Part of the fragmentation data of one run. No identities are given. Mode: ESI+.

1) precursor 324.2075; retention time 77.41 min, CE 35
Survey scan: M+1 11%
268.1543 (1.000)

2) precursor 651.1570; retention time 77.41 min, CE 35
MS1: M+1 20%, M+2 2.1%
271.0823 (1.000),
519.2014 (0.684),
565.2700 (0.061),
618.7221 (0.055),
633.4755 (0.047)

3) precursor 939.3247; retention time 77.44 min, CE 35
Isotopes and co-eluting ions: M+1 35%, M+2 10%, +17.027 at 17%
448.8149 (0.440),
486.5253 (0.940),
516.2209 (0.439),
585.7255 (0.484),
587.6845 (0.566),
597.6353 (0.769),
697.3394 (0.357),
745.6838 (0.482),
765.6170 (0.600),
766.3608 (0.524),
783.3959 (0.322),
810.6201 (0.398),
818.5065 (0.529),
827.4101 (0.440),
845.2161 (0.356),
867.7849 (0.688),
902.6224 (0.521),
920.2485 (0.986),
921.8398 (1.000)

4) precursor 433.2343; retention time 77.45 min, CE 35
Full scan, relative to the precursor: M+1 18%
179.1091 (0.708),
209.0629 (0.313),
209.9625 (0.308),
227.0901 (0.414),
237.1089 (0.123),
238.1567 (0.077),
253.0284 (0.076),
255.0336 (0.496),
271.1142 (1.000),
281.1212 (0.151),
345.2339 (0.042),
355.1943 (0.091),
386.6549 (0.041),
387.3942 (0.074),
388.2635 (0.096),
401.1907 (0.092),
405.2226 (0.615),
414.2325 (0.084),
415.3224 (0.389),
416.2818 (0.544)

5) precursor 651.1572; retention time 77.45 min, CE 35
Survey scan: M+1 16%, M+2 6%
271.1155 (1.000),
433.1675 (0.056),
519.2156 (0.652),
565.0912 (0.040),
619.3310 (0.051),
632.4830 (0.054),
633.2859 (0.050)

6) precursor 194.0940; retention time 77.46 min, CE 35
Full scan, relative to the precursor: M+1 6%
115.9744 (0.107),
129.9776 (0.068),
130.9558 (0.078),
131.9857 (0.046),
132.9907 (0.473),
133.9751 (0.184),
144.0526 (0.141),
146.9159 (0.323),
151.0446 (0.046),
161.0088 (0.291),
162.0143 (0.289),
162.9756 (0.927),
164.9757 (0.640),
177.1201 (0.068),
178.9575 (1.000)

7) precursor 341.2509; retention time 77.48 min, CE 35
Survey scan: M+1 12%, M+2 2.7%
247.2773 (0.048),
323.2727 (1.000)

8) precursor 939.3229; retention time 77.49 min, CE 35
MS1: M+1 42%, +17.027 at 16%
351.0085 (0.337),
405.2333 (0.400),
486.3362 (0.274),
601.3325 (0.401),
609.0526 (0.495),
654.5959 (0.242),
665.5209 (0.305),
666.7247 (0.464),
681.4473 (0.369),
697.4377 (0.496),
717.7642 (0.958),
775.5247 (0.178),
801.0731 (0.619),
809.6408 (0.337),
822.4216 (0.242),
886.1351 (0.968),
920.6967 (1.000),
921.3442 (0.497)

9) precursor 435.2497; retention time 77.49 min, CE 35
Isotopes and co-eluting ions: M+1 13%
403.2932 (1.000),
417.3773 (0.072)

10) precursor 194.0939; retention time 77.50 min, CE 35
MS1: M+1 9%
101.9095 (0.040),
116.0206 (0.115),
130.0192 (0.072),
130.9718 (0.076),
132.0807 (0.057),
132.9747 (0.462),
134.0004 (0.190),
144.0619 (0.149),
146.9361 (0.338),
151.0443 (0.044),
160.9947 (0.290),
162.1063 (0.351),
163.0082 (0.889),
165.0012 (0.687),
175.1359 (0.044),
177.1180 (0.075),
178.9606 (1.000)

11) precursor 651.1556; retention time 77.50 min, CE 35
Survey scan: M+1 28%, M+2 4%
271.0634 (1.000),
475.1348 (0.044),
519.1788 (0.608),
565.1817 (0.045),
632.5938 (0.056)

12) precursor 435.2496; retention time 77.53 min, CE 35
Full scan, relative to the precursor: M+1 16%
403.2750 (1.000),
417.2362 (0.063)

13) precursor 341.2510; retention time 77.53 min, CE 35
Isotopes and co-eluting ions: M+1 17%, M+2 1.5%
247.2539 (0.058),
323.2936 (1.000)

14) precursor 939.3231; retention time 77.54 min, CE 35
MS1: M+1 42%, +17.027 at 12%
447.2762 (0.560),
541.2884 (0.258),
543.4323 (0.628),
551.4296 (0.292),
582.3729 (0.191),
641.5391 (0.524),
642.3852 (0.393),
644.6533 (0.694),
673.3719 (0.359),
674.0696 (0.331),
677.6382 (0.359),
743.1478 (0.359),
748.7946 (0.358),
791.4108 (0.326),
806.2252 (0.393),
811.4715 (0.592),
830.3649 (0.257),
856.1389 (0.495),
864.6122 (0.495),
872.5129 (1.000),
906.4475 (0.814),
921.1817 (0.362)

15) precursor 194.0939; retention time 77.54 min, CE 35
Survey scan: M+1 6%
102.0235 (0.043),
115.9720 (0.122),
130.0134 (0.077),
131.0337 (0.087),
132.0769 (0.056),
133.0104 (0.455),
134.0150 (0.179),
143.9422 (0.165),
146.9589 (0.347),
151.1108 (0.043),
161.0752 (0.282),
162.1170 (0.355),
163.0102 (0.951),
164.9511 (0.708),
177.0425 (0.068),
178.9735 (1.000)

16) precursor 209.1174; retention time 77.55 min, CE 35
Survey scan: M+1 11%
167.9586 (0.371),
177.0111 (0.071),
181.0983 (0.116),
194.0251 (1.000)

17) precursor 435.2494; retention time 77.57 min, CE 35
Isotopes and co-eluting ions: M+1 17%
403.2903 (1.000),
417.2852 (0.054)

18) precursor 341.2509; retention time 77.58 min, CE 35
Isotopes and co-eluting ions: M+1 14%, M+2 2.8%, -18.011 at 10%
135.0516 (0.048),
247.2190 (0.045),
323.2676 (1.000)

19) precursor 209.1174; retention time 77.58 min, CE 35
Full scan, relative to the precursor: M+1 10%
167.9670 (0.383),
177.0162 (0.075),
180.9959 (0.113),
193.9929 (1.000)

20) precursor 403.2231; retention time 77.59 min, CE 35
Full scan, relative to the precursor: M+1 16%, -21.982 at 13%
251.1173 (0.060),
257.2375 (0.084),
274.2872 (0.137),
289.2000 (0.043),
290.1707 (0.065),
305.2062 (0.061),
307.1380 (0.047),
316.2791 (0.080),
333.2952 (0.077),
340.2516 (0.120),
357.1691 (0.077),
358.2657 (0.104),
375.2716 (0.466),
385.2769 (0.408),
386.2748 (1.000)

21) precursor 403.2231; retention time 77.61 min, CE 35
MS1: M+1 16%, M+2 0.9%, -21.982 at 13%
251.1202 (0.072),
257.1349 (0.089),
274.1903 (0.177),
276.3105 (0.044),
290.2854 (0.066),
305.2228 (0.055),
316.3477 (0.081),
333.1866 (0.103),
340.3544 (0.102),
357.2594 (0.071),
358.2569 (0.100),
368.4005 (0.058),
375.3276 (0.437),
385.2614 (0.478),
386.2788 (1.000)

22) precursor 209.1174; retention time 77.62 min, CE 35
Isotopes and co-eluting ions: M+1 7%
167.9626 (0.359),
177.0230 (0.076),
181.0119 (0.117),
193.9767 (1.000)

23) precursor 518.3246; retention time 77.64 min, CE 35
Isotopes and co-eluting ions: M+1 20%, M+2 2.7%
183.9858 (0.312),
310.1431 (0.089),
500.3584 (1.000)

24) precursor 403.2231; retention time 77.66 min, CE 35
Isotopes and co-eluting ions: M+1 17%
188.0965 (0.053),
251.2050 (0.100),
257.2762 (0.061),
272.1987 (0.041),
274.2901 (0.119),
289.3070 (0.041),
290.2225 (0.054),
316.2262 (0.054),
333.1998 (0.058),
340.3433 (0.091),
357.3314 (0.085),
358.2293 (0.065),
368.0421 (0.101),
375.2791 (0.696),
385.2696 (0.558),
386.3503 (1.000)

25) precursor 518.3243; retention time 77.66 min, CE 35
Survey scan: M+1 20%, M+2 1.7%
184.0368 (0.359),
310.0580 (0.061),
500.3802 (1.000)

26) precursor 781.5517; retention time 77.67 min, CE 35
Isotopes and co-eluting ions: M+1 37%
508.4683 (0.122),
567.4960 (0.166),
571.5242 (0.187),
602.5308 (0.112),
618.4075 (0.125),
650.3259 (0.145),
654.3046 (0.080),
661.1417 (0.144),
686.8234 (0.217),
689.6957 (0.216),
719.4938 (0.398),
723.5482 (0.112),
724.5381 (0.102),
726.4289 (0.134),
727.1603 (0.134),
729.4853 (0.365),
734.9911 (0.134),
742.3655 (0.080),
753.1204 (0.091),
763.2255 (1.000),
764.4036 (0.155),
767.4841 (0.294)

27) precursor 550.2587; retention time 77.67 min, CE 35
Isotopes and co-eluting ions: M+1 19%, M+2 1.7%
403.2941 (1.000),
421.0896 (0.105),
475.3093 (0.098),
532.3950 (0.049)

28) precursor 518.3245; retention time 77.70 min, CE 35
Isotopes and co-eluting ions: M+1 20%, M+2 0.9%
184.0254 (0.277),
310.1654 (0.046),
500.3536 (1.000)

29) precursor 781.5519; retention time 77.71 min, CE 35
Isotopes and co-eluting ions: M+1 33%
270.9553 (0.146),
370.4264 (0.166),
403.1791 (0.387),
413.3783 (0.196),
419.8710 (0.214),
489.4317 (0.113),
539.3514 (0.214),
558.9944 (0.437),
564.5197 (0.198),
568.8043 (0.350),
577.5218 (0.146),
587.6190 (0.212),
614.2711 (0.232),
624.0412 (0.214),
636.0673 (0.379),
643.9903 (0.325),
676.2794 (0.161),
707.6862 (0.300),
709.5215 (0.129),
719.2082 (0.228),
720.5760 (0.231),
734.0208 (0.248),
735.2696 (0.197),
737.4184 (0.197),
738.8915 (0.128),
748.8204 (0.451),
753.4672 (0.630),
759.0146 (0.112),
762.8386 (1.000),
763.5706 (0.903),
764.8299 (0.231)

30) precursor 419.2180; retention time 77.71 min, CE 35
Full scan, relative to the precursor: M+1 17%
221.1534 (0.058),
223.1154 (0.043),
225.1087 (0.098),
239.1120 (0.055),
251.1018 (0.051),
267.1747 (0.056),
273.1655 (0.336),
290.1997 (0.098),
308.2960 (0.045),
356.3306 (0.053),
373.2133 (0.098),
374.3022 (0.069),
383.3634 (0.157),
384.3013 (0.142),
391.4016 (0.041),
401.2491 (1.000),
402.2857 (0.463)

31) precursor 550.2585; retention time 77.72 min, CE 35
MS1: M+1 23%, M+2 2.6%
403.2984 (1.000),
421.1462 (0.106),
475.2693 (0.088),
532.2813 (0.057)

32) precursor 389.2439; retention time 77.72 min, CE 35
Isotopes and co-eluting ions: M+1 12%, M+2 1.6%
120.9983 (0.041),
129.9610 (0.254),
131.0673 (0.042),
147.1150 (0.049),
150.0078 (0.060),
177.0679 (0.060),
195.1151 (0.092),
196.0798 (0.711),
211.2413 (0.059),
213.1842 (0.098),
215.2483 (0.350),
217.1619 (0.073),
225.1065 (0.258),
237.1165 (0.091),
243.2156 (0.255),
246.1627 (0.043),
249.1008 (0.064),
251.0858 (0.050),
260.2230 (1.000),
265.1899 (0.048),
323.3169 (0.151),
326.3249 (0.093),
343.1249 (0.086),
344.2826 (0.530),
354.2906 (0.249),
361.2929 (0.659),
371.4201 (0.645),
372.3745 (0.992),
379.6920 (0.069)

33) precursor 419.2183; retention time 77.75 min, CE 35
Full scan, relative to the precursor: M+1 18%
189.9824 (0.051),
221.1018 (0.044),
225.0993 (0.114),
239.1741 (0.088),
273.2349 (0.269),
290.1321 (0.102),
356.3663 (0.052),
373.2212 (0.061),
374.2325 (0.125),
383.3304 (0.179),
384.2578 (0.128),
391.3869 (0.057),
401.2237 (1.000),
402.3577 (0.515)

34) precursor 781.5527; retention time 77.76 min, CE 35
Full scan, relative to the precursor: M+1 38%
328.0389 (0.147),
358.9866 (0.268),
455.1388 (0.216),
469.2159 (0.180),
501.5988 (0.181),
503.3334 (0.253),
519.4319 (0.285),
601.3990 (0.147),
613.7267 (0.354),
614.3492 (0.147),
619.1818 (0.379),
632.6822 (0.286),
640.2512 (0.130),
644.3181 (0.216),
667.5904 (0.133),
680.5377 (0.181),
706.1427 (0.730),
717.1124 (0.736),
719.0728 (0.610),
719.9418 (0.164),
735.2028 (0.250),
736.4166 (0.386),
749.4295 (0.114),
759.9750 (0.345),
761.0500 (0.284),
762.2173 (0.264),
763.3228 (1.000),
766.1852 (0.198)

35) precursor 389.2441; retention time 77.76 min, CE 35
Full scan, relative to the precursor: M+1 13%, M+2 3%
130.0854 (0.097),
130.9995 (0.050),
144.9875 (0.086),
147.1285 (0.071),
177.0309 (0.082),
195.1880 (0.201),
196.0118 (0.659),
213.1095 (0.075),
215.2397 (0.340),
217.2580 (0.123),
225.1474 (0.198),
232.1881 (0.060),
237.2118 (0.151),
243.2715 (0.239),
260.2176 (1.000),
323.2546 (0.110),
326.1589 (0.058),
343.4128 (0.142),
344.3261 (0.581),
353.3109 (0.064),
354.3279 (0.227),
357.4187 (0.081),
361.3534 (0.695),
371.2378 (0.563),
372.3484 (0.955)

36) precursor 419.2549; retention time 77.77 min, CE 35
225.1177 (0.075),
239.1280 (0.106),
249.0821 (0.050),
273.0825 (0.296),
290.2142 (0.099),
308.2733 (0.052),
356.3146 (0.057),
373.2051 (0.096),
374.2497 (0.066),
375.3862 (0.042),
383.3000 (0.172),
384.3598 (0.242),
391.3587 (0.061),
401.2034 (1.000),
402.2377 (0.449)

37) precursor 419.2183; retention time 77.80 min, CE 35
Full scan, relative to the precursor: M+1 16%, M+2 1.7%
221.0701 (0.045),
225.1095 (0.097),
239.1520 (0.097),
251.1563 (0.041),
273.2372 (0.254),
290.2623 (0.058),
373.2310 (0.096),
374.3767 (0.099),
383.3049 (0.224),
384.2895 (0.174),
391.3470 (0.073),
401.2176 (1.000),
402.3390 (0.479)

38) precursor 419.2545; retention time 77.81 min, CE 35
144.0308 (0.048),
210.0972 (0.044),
221.0807 (0.051),
225.1982 (0.093),
239.0742 (0.107),
259.1595 (0.043),
273.2361 (0.291),
290.1609 (0.063),
308.3600 (0.059),
373.2990 (0.102),
374.3537 (0.105),
383.3121 (0.251),
384.2961 (0.157),
391.4059 (0.051),
401.2524 (1.000),
402.2378 (0.516)

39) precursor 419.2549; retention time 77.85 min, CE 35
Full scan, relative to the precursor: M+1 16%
144.0256 (0.062),
225.1690 (0.074),
239.1011 (0.127),
267.2262 (0.042),
273.2208 (0.167),
290.1612 (0.047),
373.4491 (0.079),
374.3846 (0.055),
383.2821 (0.247),
384.3784 (0.140),
391.3249 (0.045),
401.2599 (1.000),
402.3060 (0.477)

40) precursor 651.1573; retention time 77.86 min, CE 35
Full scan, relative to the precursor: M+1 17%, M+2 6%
271.0977 (1.000),
519.1926 (0.794),
565.3857 (0.060),
619.4960 (0.048),
632.7010 (0.055),
633.4392 (0.070)

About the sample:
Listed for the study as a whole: Petroselinum crispum, blank sample
MS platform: LTQ-FT (Thermo Fisher Scientific)
Sample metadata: treatment: cultivation shelf grown; tissue: root; cultivar: Paramount; organism: Petroselinum crispum
Data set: LC-MS analysis of parsley
Accession: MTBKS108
